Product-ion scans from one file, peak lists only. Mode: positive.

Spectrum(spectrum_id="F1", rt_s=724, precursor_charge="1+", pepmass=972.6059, msms={874.6317: 1000, 576.8973: 48, 276.9355: 46, 146.1126: 45})

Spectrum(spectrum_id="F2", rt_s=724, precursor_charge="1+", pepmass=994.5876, msms={874.6314: 1000, 585.6955: 61, 533.4236: 66, 206.2196: 66, 118.9566: 60, 109.0740: 60, 99.9046: 59})

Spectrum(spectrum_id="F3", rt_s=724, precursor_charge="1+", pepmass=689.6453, msms={689.6506: 1000, 544.3188: 382, 477.0151: 374, 196.8908: 319, 177.1124: 390, 176.1388: 293, 133.0861: 385, 97.1009: 329, 89.0598: 354})

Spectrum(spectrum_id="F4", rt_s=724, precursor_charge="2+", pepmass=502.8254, msms={544.6014: 20, 404.9016: 23, 404.8478: 748, 386.8370: 1000, 374.5611: 21, 368.8267: 230, 306.8714: 156, 300.1270: 20, 284.8891: 624, 266.8782: 210, 262.9075: 21, 164.9300: 271, 91.3677: 38, 88.1123: 234})

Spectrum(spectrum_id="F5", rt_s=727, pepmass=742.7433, msms={546.7885: 847, 528.7805: 1000, 510.7646: 453, 305.8783: 132, 299.3594: 138, 281.8795: 124, 75.9727: 97, 60.0176: 100, 59.0496: 115, 57.9455: 111})

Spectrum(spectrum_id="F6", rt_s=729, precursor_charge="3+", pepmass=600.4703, msms={1672.0718: 39, 1310.6129: 33, 806.0848: 33, 785.7740: 32, 651.3141: 34, 600.4675: 52, 591.8399: 33, 415.2545: 334, 404.8479: 1000, 386.8372: 451, 382.8621: 34, 284.8878: 94, 177.1122: 106, 133.0861: 193})

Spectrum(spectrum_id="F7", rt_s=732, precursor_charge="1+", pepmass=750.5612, msms={278.2525: 22, 155.1447: 21, 88.1123: 1000})

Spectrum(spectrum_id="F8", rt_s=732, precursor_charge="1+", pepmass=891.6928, msms={891.6907: 1000, 523.5934: 58, 497.3080: 104, 200.0057: 64, 171.8890: 59, 117.1491: 58, 84.9892: 53, 62.9544: 53, 62.8919: 51})

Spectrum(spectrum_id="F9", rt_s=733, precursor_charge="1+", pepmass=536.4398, msms={444.3759: 1000, 433.1355: 542, 380.4377: 524, 317.6920: 523, 121.1008: 483, 119.0715: 507, 100.8881: 458, 55.9993: 393})

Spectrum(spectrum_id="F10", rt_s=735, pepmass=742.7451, msms={706.6723: 93, 630.3553: 89, 546.7884: 738, 528.7787: 1000, 510.7688: 464, 448.8161: 87, 426.8299: 99, 321.0725: 86, 126.8579: 78, 123.0974: 77, 73.9909: 64, 54.0387: 67})

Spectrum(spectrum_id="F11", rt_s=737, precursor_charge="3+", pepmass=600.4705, msms={1690.0114: 34, 600.4685: 92, 540.4055: 26, 526.4222: 27, 485.9401: 24, 415.2550: 286, 404.9024: 39, 404.8484: 1000, 386.8377: 271, 368.8269: 30, 284.8895: 41, 221.1384: 26, 177.1122: 112, 133.0856: 146})

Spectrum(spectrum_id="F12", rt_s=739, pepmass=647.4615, msms={647.4593: 1000, 572.7784: 18, 441.2934: 59, 300.0753: 19, 283.2837: 22, 282.2806: 38, 278.2855: 76, 265.2719: 135, 264.2687: 310, 252.2694: 20, 165.9205: 16, 141.9909: 16, 128.8894: 15, 94.8647: 16})

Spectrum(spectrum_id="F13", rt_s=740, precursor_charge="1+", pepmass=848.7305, msms={848.7297: 1000, 580.6692: 20, 399.4331: 20, 376.4509: 18, 315.3324: 19, 206.1183: 22, 184.9034: 17, 180.1021: 410, 165.0793: 69, 113.8875: 18, 85.9184: 17, 65.9947: 16})

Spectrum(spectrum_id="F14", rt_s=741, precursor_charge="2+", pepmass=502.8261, msms={728.8829: 21, 404.8481: 754, 402.8022: 21, 386.8374: 1000, 382.8652: 35, 368.8259: 260, 306.8709: 106, 288.8606: 33, 284.8894: 592, 266.8784: 173, 264.2680: 28, 262.9068: 30, 164.9303: 243, 88.1123: 219})

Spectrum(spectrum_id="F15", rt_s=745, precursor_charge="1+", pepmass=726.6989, msms={708.6840: 1000, 639.7531: 172, 513.9229: 172, 410.2405: 156, 375.3526: 187, 324.3264: 193, 310.3097: 219, 200.0078: 142, 193.8785: 155, 167.0674: 141, 60.0448: 319, 58.9708: 125})

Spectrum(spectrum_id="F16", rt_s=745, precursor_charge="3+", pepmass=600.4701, msms={1794.0042: 37, 872.4467: 32, 756.1673: 29, 607.1971: 26, 527.5653: 31, 417.5884: 24, 416.6117: 24, 415.2549: 312, 404.8480: 1000, 386.8382: 303, 284.8896: 40, 221.1390: 25, 177.1123: 108, 133.0856: 153})

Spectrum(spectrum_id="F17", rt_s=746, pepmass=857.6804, msms={857.6789: 1000, 803.2747: 97, 784.6225: 85, 573.9763: 92, 384.6939: 85, 303.0619: 96, 118.8782: 82})

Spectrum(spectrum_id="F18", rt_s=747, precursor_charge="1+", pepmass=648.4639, msms={648.4625: 1000, 580.9191: 38, 544.2517: 37, 453.8643: 32, 440.8807: 43, 382.1882: 39, 355.3127: 35, 297.2079: 36, 265.2721: 67, 264.2683: 171, 149.1314: 30, 111.1032: 34, 66.9986: 33})

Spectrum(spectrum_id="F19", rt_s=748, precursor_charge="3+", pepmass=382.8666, msms={382.8658: 28, 364.8551: 53, 346.8445: 45, 284.8891: 1000, 266.8785: 431, 262.9071: 183, 244.8960: 65, 164.9303: 713, 142.9482: 82})

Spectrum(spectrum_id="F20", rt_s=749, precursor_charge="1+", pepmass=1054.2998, msms={530.3823: 231, 415.0381: 309, 359.0282: 456, 355.0702: 1000, 299.0624: 967, 239.0961: 331, 225.0424: 301, 210.8295: 236, 204.1370: 206, 197.2177: 206, 91.8702: 213, 79.0340: 171, 73.0470: 232})

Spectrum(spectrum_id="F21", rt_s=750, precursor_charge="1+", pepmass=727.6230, msms={727.6204: 1000, 323.2646: 39, 183.6809: 36, 136.3693: 39, 133.2038: 33, 100.7166: 37, 91.3751: 36, 65.5801: 30, 63.4852: 35})

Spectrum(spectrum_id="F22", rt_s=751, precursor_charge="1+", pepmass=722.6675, msms={687.6266: 939, 526.7738: 262, 508.7572: 172, 451.4092: 194, 423.3805: 1000, 403.8941: 148, 339.2892: 908, 319.7824: 147, 137.0088: 142, 59.0608: 264})

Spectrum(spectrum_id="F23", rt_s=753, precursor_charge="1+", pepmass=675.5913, msms={675.5903: 1000, 494.4430: 63, 324.2922: 57, 215.1966: 52, 120.9417: 60, 67.9224: 49, 59.0495: 66})

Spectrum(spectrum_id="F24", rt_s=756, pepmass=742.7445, msms={546.7885: 774, 528.7784: 1000, 522.9343: 128, 510.7662: 571, 426.8294: 109, 276.8961: 103, 251.1540: 101, 97.9479: 93, 76.8951: 112, 66.9993: 96})

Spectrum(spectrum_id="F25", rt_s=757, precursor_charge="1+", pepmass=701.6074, msms={701.6057: 1000, 630.9539: 47, 294.0408: 42, 127.9830: 38, 100.9852: 37, 79.9513: 34, 75.0956: 30, 70.9274: 32, 59.0497: 54})

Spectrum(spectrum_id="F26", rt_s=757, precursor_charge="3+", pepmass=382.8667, msms={382.8655: 25, 364.8557: 63, 346.8456: 40, 284.8891: 1000, 266.8784: 424, 262.9070: 184, 244.8964: 61, 164.9302: 672, 142.9482: 86})

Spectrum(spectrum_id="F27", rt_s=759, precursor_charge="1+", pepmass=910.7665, msms={572.8440: 786, 325.3897: 1000, 325.3492: 892, 183.9418: 695, 116.0805: 777, 63.0660: 637})

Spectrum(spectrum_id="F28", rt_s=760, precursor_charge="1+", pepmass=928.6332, msms={928.6348: 1000, 626.1181: 61, 541.3707: 70, 428.3225: 70, 411.7384: 68, 352.3160: 62, 197.8414: 68, 185.0764: 98, 184.0736: 607, 175.0385: 71, 64.9154: 66})

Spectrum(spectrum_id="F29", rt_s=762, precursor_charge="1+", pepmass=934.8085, msms={900.8654: 288, 886.8998: 269, 603.5338: 1000, 601.5189: 956, 540.2711: 272, 200.0962: 205, 187.0007: 225, 184.0581: 239, 121.9027: 228, 90.9490: 199, 85.1007: 239})

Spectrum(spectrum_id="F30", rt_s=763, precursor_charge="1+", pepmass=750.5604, msms={519.3875: 25, 469.9601: 21, 450.3523: 22, 93.8836: 20, 88.1122: 1000})

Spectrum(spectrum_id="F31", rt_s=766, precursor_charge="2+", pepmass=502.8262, msms={669.5452: 29, 635.2558: 33, 536.1901: 31, 404.8477: 710, 386.8376: 1000, 368.8270: 205, 306.8714: 153, 284.8892: 582, 266.8791: 186, 216.7985: 26, 202.7173: 35, 164.9301: 315, 154.3148: 26, 88.1122: 513})

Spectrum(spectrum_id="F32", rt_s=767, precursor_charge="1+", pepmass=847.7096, msms={847.7078: 837, 464.5217: 81, 369.2587: 85, 181.0978: 1000, 141.0117: 90, 124.0513: 81, 99.8904: 78, 95.0475: 81, 81.0701: 97})

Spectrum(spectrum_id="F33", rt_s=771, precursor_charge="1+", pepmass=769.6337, msms={769.6354: 1000, 311.0016: 127, 258.9109: 126, 215.5365: 169, 167.3564: 118, 150.7385: 117, 103.6009: 137, 68.3426: 106, 65.6153: 111, 62.1775: 125, 55.8312: 103})

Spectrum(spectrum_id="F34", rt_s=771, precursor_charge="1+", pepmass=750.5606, msms={570.2930: 28, 488.4486: 25, 452.1436: 23, 417.9432: 25, 311.3087: 24, 237.9913: 22, 228.9800: 24, 113.0499: 22, 88.1122: 1000, 70.9513: 22})

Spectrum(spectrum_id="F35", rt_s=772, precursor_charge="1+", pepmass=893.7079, msms={893.7048: 1000, 816.6519: 57, 497.3067: 216, 343.0627: 65, 199.8499: 47, 88.1121: 55})

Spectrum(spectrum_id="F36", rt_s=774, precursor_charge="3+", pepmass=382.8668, msms={382.8658: 41, 364.8554: 60, 346.8452: 36, 284.8889: 1000, 266.8782: 437, 262.9070: 187, 244.8978: 68, 164.9301: 692, 142.9483: 77})

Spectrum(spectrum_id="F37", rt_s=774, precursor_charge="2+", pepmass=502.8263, msms={992.2233: 23, 560.3587: 22, 404.8477: 802, 398.3576: 23, 386.8371: 1000, 382.8647: 29, 368.8269: 202, 306.8709: 120, 284.8888: 559, 266.8783: 236, 262.9070: 25, 164.9299: 225, 91.3746: 98, 88.1121: 290})

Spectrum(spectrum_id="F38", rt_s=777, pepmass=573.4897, msms={573.4881: 1000, 567.5110: 118, 113.8405: 95, 111.9637: 95, 109.1013: 172, 95.0858: 203, 83.0853: 101, 81.0700: 117, 67.0546: 139})

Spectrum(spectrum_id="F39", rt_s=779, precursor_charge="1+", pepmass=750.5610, msms={662.3096: 26, 604.8884: 26, 375.4457: 32, 88.1123: 1000, 66.8820: 22})

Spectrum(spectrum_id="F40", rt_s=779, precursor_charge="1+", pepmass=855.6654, msms={855.6614: 1000, 599.3320: 68, 598.5735: 59, 433.3130: 58, 411.1420: 48, 239.9933: 47, 152.9497: 53, 96.9370: 44, 76.9276: 47})

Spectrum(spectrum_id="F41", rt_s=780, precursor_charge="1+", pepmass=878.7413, msms={408.1230: 881, 284.3353: 1000, 261.7997: 822, 92.9848: 819})

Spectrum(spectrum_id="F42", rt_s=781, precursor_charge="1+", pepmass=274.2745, msms={274.2742: 1000, 186.4714: 11, 86.3144: 10, 53.0122: 7})

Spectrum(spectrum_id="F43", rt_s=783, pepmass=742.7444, msms={546.7911: 776, 528.7772: 1000, 510.7682: 190, 477.1695: 120, 443.4385: 97, 420.4027: 118, 175.8134: 109})

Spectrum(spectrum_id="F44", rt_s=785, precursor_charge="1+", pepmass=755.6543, msms={755.6536: 1000, 186.9888: 38, 157.9908: 39, 88.8850: 30, 59.0495: 41})

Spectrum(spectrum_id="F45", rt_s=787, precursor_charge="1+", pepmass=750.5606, msms={721.1055: 21, 715.6646: 139, 610.5656: 22, 602.8487: 24, 572.0217: 22, 557.0526: 21, 451.4178: 143, 339.2896: 155, 338.8592: 21, 88.1122: 1000})

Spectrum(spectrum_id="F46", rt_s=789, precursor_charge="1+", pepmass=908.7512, msms={835.7665: 340, 797.5651: 279, 572.4474: 304, 555.4666: 302, 463.0875: 277, 257.1082: 267, 197.0813: 1000, 160.9469: 288, 143.0948: 250})

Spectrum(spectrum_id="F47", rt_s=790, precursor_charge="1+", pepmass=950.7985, msms={940.4624: 22, 688.2262: 25, 232.8039: 23, 88.1122: 1000})

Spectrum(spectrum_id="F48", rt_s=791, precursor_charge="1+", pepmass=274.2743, msms={274.2744: 1000})

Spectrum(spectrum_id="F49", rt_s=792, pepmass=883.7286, msms={691.3387: 284, 487.2731: 327, 473.7493: 260, 322.9609: 319, 280.8675: 288, 198.0847: 554, 197.0807: 1000, 187.7744: 250, 107.0844: 249})

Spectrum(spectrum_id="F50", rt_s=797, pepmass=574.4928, msms={574.4889: 1000, 234.2959: 113, 135.1173: 177, 121.1013: 196, 109.1009: 129, 97.1012: 188, 95.0857: 446, 83.0856: 392, 81.0701: 424, 69.0704: 122, 67.0545: 187})

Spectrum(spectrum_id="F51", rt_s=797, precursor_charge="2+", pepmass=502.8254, msms={774.8815: 35, 759.8597: 41, 586.7577: 36, 404.8479: 859, 386.8374: 1000, 368.8277: 256, 306.8718: 64, 284.8888: 633, 266.8779: 170, 185.2183: 33, 176.9855: 36, 164.9301: 292, 157.4083: 42, 88.1122: 598})

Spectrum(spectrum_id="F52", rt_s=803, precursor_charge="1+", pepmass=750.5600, msms={562.0685: 26, 371.3556: 21, 111.9831: 21, 105.1411: 22, 88.1123: 1000})

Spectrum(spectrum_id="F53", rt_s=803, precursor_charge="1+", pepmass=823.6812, msms={823.6806: 1000, 702.5058: 120, 675.7263: 129, 543.4518: 162, 525.2371: 120, 410.0247: 108, 388.2679: 109, 194.1494: 115, 169.1803: 111, 159.0983: 114})

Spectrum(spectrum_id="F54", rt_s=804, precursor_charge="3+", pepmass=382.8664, msms={382.8658: 29, 364.8543: 51, 346.8468: 40, 284.8893: 1000, 266.8785: 412, 262.9071: 180, 244.8967: 64, 164.9303: 609, 142.9482: 91})

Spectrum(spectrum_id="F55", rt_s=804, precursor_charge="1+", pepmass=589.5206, msms={589.5242: 1000, 404.4269: 109, 320.6882: 99, 298.9399: 85, 217.2545: 90, 172.8409: 89, 144.9250: 97, 107.8930: 82, 97.1011: 99, 95.0858: 145, 83.0858: 116, 81.0700: 122, 69.0700: 91, 66.0360: 91})

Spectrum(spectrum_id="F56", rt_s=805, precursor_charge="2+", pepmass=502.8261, msms={404.8478: 768, 386.8372: 1000, 382.8658: 60, 368.8269: 188, 306.8704: 145, 284.8890: 611, 266.8777: 182, 164.9301: 217, 88.1122: 211})

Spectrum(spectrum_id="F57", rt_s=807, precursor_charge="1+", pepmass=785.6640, msms={785.6593: 1000, 558.0646: 99, 544.6734: 97, 219.0748: 93, 167.0197: 88, 128.8799: 83, 91.8706: 106, 66.0866: 94, 59.0495: 86, 56.0410: 76})

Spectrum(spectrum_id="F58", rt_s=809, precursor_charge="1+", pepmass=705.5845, msms={705.5839: 1000, 266.1718: 8, 265.8180: 8, 188.2188: 7, 178.1686: 7})

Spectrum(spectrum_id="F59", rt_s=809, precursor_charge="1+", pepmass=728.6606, msms={451.5038: 1000, 146.1395: 774, 141.0141: 830, 126.5709: 765, 118.7463: 780, 100.2223: 740, 94.4381: 874, 70.7182: 679})

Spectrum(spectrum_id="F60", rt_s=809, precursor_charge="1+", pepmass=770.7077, msms={88.1122: 1000})

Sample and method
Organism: Homo sapiens
Acquired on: Thermo Q Exactive Orbitrap
This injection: strain: 22Rv1; extract: butanol-methanol 1:1; material: prostate cancer cells; genotype: THEM6 knockout 1 (CRISPR); chromatography: Reversed phase; Acquity CSH C18 (100 x 2.1mm, 1.7um); condition: 22rv1_T6_KO1
Title: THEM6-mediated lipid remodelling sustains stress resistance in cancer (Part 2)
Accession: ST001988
